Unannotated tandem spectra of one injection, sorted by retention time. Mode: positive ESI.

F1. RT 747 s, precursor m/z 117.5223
116.9710,100% 117.0315,11% 117.0640,19% 117.9608,23% 117.9800,15%

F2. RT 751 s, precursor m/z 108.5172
89.0002,36% 105.0137,100% 106.0162,95%

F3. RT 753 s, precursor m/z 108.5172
86.7128,11% 99.5128,100% 106.0101,12%

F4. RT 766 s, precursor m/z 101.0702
98.0054,16% 101.0698,100%

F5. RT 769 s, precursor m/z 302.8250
80.9482,32% 90.9747,29% 160.9154,17% 162.9070,100% 184.8891,23% 196.9726,19% 199.0731,25% 218.9331,31% 228.1372,20% 232.8762,38% 233.8705,14% 241.0720,24% 242.8613,21% 243.0872,21% 243.1137,24% 258.0722,30% 264.9664,15% 272.8088,18% 279.9050,37% 281.9021,43% 284.8148,48%

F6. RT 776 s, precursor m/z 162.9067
103.0253,27% 117.9772,32% 122.0957,17% 123.0634,26% 123.0775,21% 125.1061,24% 127.9726,11% 137.9863,21% 147.0945,34% 148.0838,20% 149.0822,17% 162.9080,100%

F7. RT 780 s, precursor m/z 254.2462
125.1320,58% 139.9851,90% 175.0688,46% 185.8859,42% 212.2415,40% 213.2421,100% 235.0286,44% 237.1147,71% 238.1069,33% 251.9072,44%

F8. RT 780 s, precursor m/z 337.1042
135.0021,13% 158.9608,12% 184.8905,9% 190.8888,11% 278.8950,9% 288.8701,14% 321.3148,9% 335.1844,15% 335.2285,5% 337.1030,100%

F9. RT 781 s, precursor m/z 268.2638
123.1168,8% 130.9728,9% 135.0034,7% 136.0643,8% 140.9749,9% 179.0918,10% 181.0596,10% 223.2069,9% 226.2629,12% 227.2575,10% 268.2662,100%

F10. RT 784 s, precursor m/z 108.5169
106.0645,100%

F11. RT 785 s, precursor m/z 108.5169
91.9093,63% 97.0004,27% 98.0145,100%

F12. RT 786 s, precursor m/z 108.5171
93.0432,82% 106.0179,100%

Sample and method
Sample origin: Citrus sinensis
MS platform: maXis 4G
Preparation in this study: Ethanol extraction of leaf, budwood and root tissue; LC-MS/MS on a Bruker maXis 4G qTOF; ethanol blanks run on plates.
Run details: setting: orchard grove; genotype: rootstock 897 (Cleo x Flying Dragon Trifoliate); extract: ethanol; disease rating: 3; material: Budwood; health: Non-Survivor; strain: Ruby Red scion
Dataset: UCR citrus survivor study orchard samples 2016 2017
